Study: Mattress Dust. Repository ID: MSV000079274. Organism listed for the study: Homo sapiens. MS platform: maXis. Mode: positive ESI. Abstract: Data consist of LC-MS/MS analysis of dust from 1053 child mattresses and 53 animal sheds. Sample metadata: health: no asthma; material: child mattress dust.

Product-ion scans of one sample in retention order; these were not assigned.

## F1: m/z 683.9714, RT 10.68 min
peak_mz;Intensity
283.2624;100
311.2943;63
325.2709;56
177.1105;42
284.2630;41
144.0753;38
133.0852;35
166.0892;33
323.2571;26
188.1011;25
377.2141;24
312.2965;21
297.2423;19
221.1380;18

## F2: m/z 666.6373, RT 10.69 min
peak_mz;Intensity
664.4359;100
664.9363;69
311.2943;48
312.2950;14
666.6373;13

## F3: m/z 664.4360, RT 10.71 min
peak_mz;Intensity
664.4363;100
311.2940;25
177.1113;7
661.4776;7
312.2958;6
144.0764;4
133.0858;4
662.4698;3
166.0900;3
333.1876;2
421.2358;2
657.3658;2
210.1101;2
221.1379;2

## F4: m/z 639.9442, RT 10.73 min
peak_mz;Intensity
177.1118;100
144.0748;99
133.0858;97
253.2151;89
255.2308;86
309.2771;76
377.2126;56
281.2460;55
637.5569;55
166.0885;46
333.1866;41
188.1019;40
307.2621;40
256.2322;39

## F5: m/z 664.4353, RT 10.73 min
peak_mz;Intensity
664.4355;100
311.2941;68
312.2950;13
177.1116;7
661.4714;6
281.2485;6
133.0859;5
166.0887;5
283.2595;5
377.2207;4
144.0775;4
421.2429;4
309.2795;3

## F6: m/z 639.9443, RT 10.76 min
peak_mz;Intensity
255.2310;100
309.2773;76
253.2139;73
637.5581;62
307.2656;60
133.0852;60
281.2482;52
177.1119;52
310.2807;52
283.2602;51
166.0877;47
377.2136;44
308.2643;43
333.1841;40

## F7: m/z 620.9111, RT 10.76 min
peak_mz;Intensity
620.9108;100
177.1117;5
221.1415;5
133.0862;4
283.2616;4
269.2451;4
144.0770;3
419.2208;3
188.1024;3
617.4446;3
618.4574;3
166.0889;2
210.1138;2
333.1843;2

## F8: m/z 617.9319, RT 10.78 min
peak_mz;Intensity
615.4420;100
177.1117;84
133.0852;83
144.0763;66
283.2608;48
166.0898;45
188.1025;37
421.2406;36
210.1146;33
377.2167;29
333.1883;24
463.2519;22
419.2179;20
221.1387;19

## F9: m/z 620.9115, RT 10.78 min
peak_mz;Intensity
620.9108;100
281.2475;6
283.2618;5
269.2473;5
144.0763;5
177.1111;5
255.2301;3
166.0893;3
617.4443;3
188.1024;2
295.2620;2
133.0860;2
289.1618;2
377.2159;2

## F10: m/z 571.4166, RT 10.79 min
peak_mz;Intensity
571.4169;100
283.2617;3
311.2964;2

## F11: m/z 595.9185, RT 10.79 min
peak_mz;Intensity
255.2317;100
269.2483;84
177.1120;40
133.0862;39
144.0779;29
283.2612;22
221.1402;21
166.0899;21
377.2139;20
227.2008;15
241.2157;15
188.1050;14
102.0674;13
513.3762;13

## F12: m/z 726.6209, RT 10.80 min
peak_mz;Intensity
311.2931;100
726.6223;48
596.4855;35
312.2981;20
341.2678;17
211.1320;16
484.3994;13
354.3360;12
597.4891;11
309.2762;10
260.1504;10
610.5040;10
141.0898;9
247.1414;9

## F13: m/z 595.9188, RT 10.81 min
peak_mz;Intensity
255.2313;100
269.2479;66
144.0761;62
133.0864;57
177.1113;56
166.0892;35
377.2119;34
283.2618;30
421.2366;29
221.1386;26
227.1985;25
333.1887;23
188.1025;22
311.2935;21

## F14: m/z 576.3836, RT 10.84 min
peak_mz;Intensity
576.3842;100
166.0887;4
177.1119;3
133.0853;3
144.0763;2
377.2141;2
221.1387;2
569.3171;1
333.1909;1
331.1718;1
421.2418;1
210.1146;1
463.2523;1
188.1023;1

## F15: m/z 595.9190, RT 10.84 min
peak_mz;Intensity
255.2323;100
177.1112;90
144.0765;72
133.0854;65
269.2484;64
283.2629;50
188.1011;38

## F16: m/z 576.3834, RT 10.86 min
peak_mz;Intensity
576.3831;100
177.1102;4
133.0864;4
144.0778;4
525.2930;2
333.1852;2
378.2144;2
526.2863;2
221.1352;2
188.1013;2
570.3100;2
134.0909;1
421.2426;1

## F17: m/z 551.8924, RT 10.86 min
peak_mz;Intensity
177.1104;100
133.0857;81
144.0764;64
525.2895;29
188.1030;28
333.1877;28
421.2397;26
377.2108;26
166.0876;23
549.3886;22
221.1376;20
134.0908;17
210.1136;15
199.0938;14

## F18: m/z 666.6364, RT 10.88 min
peak_mz;Intensity
311.2941;100
666.6372;23
312.2966;23
284.2659;10
283.2586;10
664.9348;5
305.2482;5
664.4362;5
307.2569;4
663.5743;4

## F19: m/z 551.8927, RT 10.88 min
peak_mz;Intensity
133.0851;100
177.1113;89
144.0753;71
166.0901;53
221.1370;51
377.2156;46
333.1891;39
525.2872;27
421.2406;27
375.1938;23
188.1026;21
419.2291;20
378.2176;20
471.3308;19

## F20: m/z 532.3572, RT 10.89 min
peak_mz;Intensity
532.3561;100
144.0768;10
177.1134;7
166.0900;6
525.2844;3
399.2671;3
133.0879;2
513.3683;2

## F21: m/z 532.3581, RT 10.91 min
peak_mz;Intensity
532.3583;100
133.0860;6
144.0771;5
166.0888;5
177.1111;4
525.2909;3
421.2441;2
377.2141;2
481.2598;2
333.1873;2
221.1382;2
526.2868;1
485.3492;1
188.1022;1

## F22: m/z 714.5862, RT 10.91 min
peak_mz;Intensity
283.2629;100
215.1271;40
199.1333;37
260.1487;27
311.2945;20
284.2661;20
456.3671;17
247.1413;15
326.3039;15
312.2961;13
711.6321;12
556.4564;10
572.4498;9
130.0859;8

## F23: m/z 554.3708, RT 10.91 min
peak_mz;Intensity
554.3693;100
283.2646;13
551.6320;11
255.2329;9
431.2618;8
133.0842;7
552.6004;6
177.1154;5

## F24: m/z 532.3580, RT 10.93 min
peak_mz;Intensity
532.3569;100
133.0853;7
144.0752;5
377.2150;5
221.1399;5
177.1125;4
166.0877;4
333.1881;4
525.2876;3
421.2369;3

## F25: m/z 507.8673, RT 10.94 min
peak_mz;Intensity
133.0862;100
177.1133;93
144.0757;71
166.0904;50
377.2154;49
421.2410;45
481.2638;39
239.2355;38
333.1879;36
419.2243;29
221.1388;26
469.3474;22
482.2621;19
178.1168;19

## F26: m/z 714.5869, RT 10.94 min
peak_mz;Intensity
283.2628;100
215.1277;36
199.1337;27
311.2955;25
284.2666;22
260.1487;18
456.3669;18
326.3034;15
247.1414;14
312.2978;12
556.4564;11
572.4511;8
130.0853;8
711.6331;7

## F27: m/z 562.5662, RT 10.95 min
peak_mz;Intensity
562.5649;100
281.2947;81
282.2845;27
253.2672;8
443.3370;7
283.2781;5
309.3221;5
295.3104;5

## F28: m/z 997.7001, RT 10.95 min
peak_mz;Intensity
997.6998;100
177.1121;3

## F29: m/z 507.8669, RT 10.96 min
peak_mz;Intensity
133.0862;100
177.1119;92
166.0896;69
144.0765;61
481.2649;45
377.2168;32
221.1400;29
188.1021;29
239.2332;29
211.2030;27
333.1939;27
347.1685;25
124.0808;24
463.2430;24

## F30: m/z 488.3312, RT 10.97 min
peak_mz;Intensity
488.3318;100
133.0868;8
481.2613;7
144.0773;5
482.2614;4
421.2407;4
177.1124;4
377.2135;3

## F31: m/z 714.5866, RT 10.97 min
peak_mz;Intensity
283.2624;100
199.1311;37
311.2959;29
215.1281;27
284.2662;26
260.1486;16
326.3026;15
307.2611;14
312.2958;14
247.1425;9
456.3652;9
712.6351;8
556.4548;8
711.6321;8

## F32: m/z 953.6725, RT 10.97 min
peak_mz;Intensity
953.6735;100
177.1113;2
949.7245;1
950.7202;1

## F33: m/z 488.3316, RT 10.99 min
peak_mz;Intensity
488.3321;100
481.2619;6
177.1103;5
377.2164;4
144.0759;4
133.0830;3
166.0891;3
333.1896;3

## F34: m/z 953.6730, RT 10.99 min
peak_mz;Intensity
953.6733;100
133.0855;3
949.7242;2
950.7274;1
951.7040;1

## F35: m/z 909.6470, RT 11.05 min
peak_mz;Intensity
909.6461;100

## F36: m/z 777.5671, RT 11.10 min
peak_mz;Intensity
777.5697;100
177.1102;1

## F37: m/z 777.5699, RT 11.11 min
peak_mz;Intensity
777.5698;100
133.0864;1

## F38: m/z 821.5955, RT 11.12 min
peak_mz;Intensity
821.5934;100

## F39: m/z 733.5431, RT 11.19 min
peak_mz;Intensity
733.5433;100
283.2594;2

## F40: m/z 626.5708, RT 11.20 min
peak_mz;Intensity
283.2628;100
269.2470;83
255.2312;36
626.5723;36
297.2784;21
284.2667;19
270.2505;19
256.2357;8
298.2820;5

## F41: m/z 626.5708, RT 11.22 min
peak_mz;Intensity
283.2634;100
269.2477;69
255.2319;44
626.5699;40
284.2661;16
270.2510;15
297.2775;14
256.2346;9

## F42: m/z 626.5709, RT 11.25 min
peak_mz;Intensity
283.2633;100
269.2474;63
255.2321;56
626.5699;33
284.2659;19
297.2781;16
270.2504;11
256.2350;10

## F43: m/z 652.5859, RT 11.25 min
peak_mz;Intensity
309.2789;100
269.2471;60
652.5858;60
283.2628;52
281.2467;41
255.2315;31
295.2628;25
310.2817;20
297.2769;14
284.2662;11
270.2504;9
282.2496;9
256.2347;7
296.2672;7

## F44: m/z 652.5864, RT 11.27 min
peak_mz;Intensity
309.2785;100
283.2629;82
269.2474;73
652.5859;67
281.2468;46
295.2634;39
255.2317;36
310.2814;21
297.2773;16
284.2661;15
270.2510;10
282.2515;10
296.2658;8
311.2910;8

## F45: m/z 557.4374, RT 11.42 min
peak_mz;Intensity
555.4232;100
557.4365;51

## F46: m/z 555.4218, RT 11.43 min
peak_mz;Intensity
555.4221;100
283.2707;2
171.1367;2
250.2521;2

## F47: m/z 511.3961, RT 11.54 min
peak_mz;Intensity
511.3965;100

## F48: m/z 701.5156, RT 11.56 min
peak_mz;Intensity
701.5151;100
699.9756;6
311.2928;5

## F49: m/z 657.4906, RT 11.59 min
peak_mz;Intensity
657.4886;100
199.1690;21
297.2788;9
654.6192;7
311.2942;7
655.4432;7
200.1734;6
298.2795;5

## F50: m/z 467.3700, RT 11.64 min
peak_mz;Intensity
467.3709;100
466.5342;4

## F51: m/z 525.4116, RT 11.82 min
peak_mz;Intensity
525.4104;100
522.5948;8
199.1688;6
523.5926;6

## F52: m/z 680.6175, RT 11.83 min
peak_mz;Intensity
309.2784;100
297.2786;87
283.2621;47
680.6135;38
310.2819;21
298.2824;15
295.2597;7
284.2618;6
311.2859;6

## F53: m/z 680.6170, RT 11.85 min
peak_mz;Intensity
309.2780;100
283.2622;60
297.2782;48
680.6176;45
310.2804;30
284.2651;13
298.2810;9
311.2927;5
281.2433;5

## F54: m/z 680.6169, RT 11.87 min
peak_mz;Intensity
309.2782;100
283.2623;80
680.6154;53
297.2775;37
310.2808;22
284.2658;17
311.2911;8
298.2811;7
281.2485;5

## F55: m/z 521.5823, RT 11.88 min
peak_mz;Intensity
171.1375;100
521.5826;60
172.1413;17
270.3122;6
173.1433;5

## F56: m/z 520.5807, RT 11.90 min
peak_mz;Intensity
520.5802;100
171.1376;32
172.1415;5

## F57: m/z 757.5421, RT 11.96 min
peak_mz;Intensity
757.5416;100
227.1982;5
228.2013;4

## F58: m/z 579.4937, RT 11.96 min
peak_mz;Intensity
579.4936;100
576.4943;5

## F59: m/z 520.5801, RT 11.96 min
peak_mz;Intensity
520.5804;100
171.1344;5
270.3147;4

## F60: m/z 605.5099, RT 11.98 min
peak_mz;Intensity
605.5089;100
295.3124;7
326.3051;5
323.3438;5
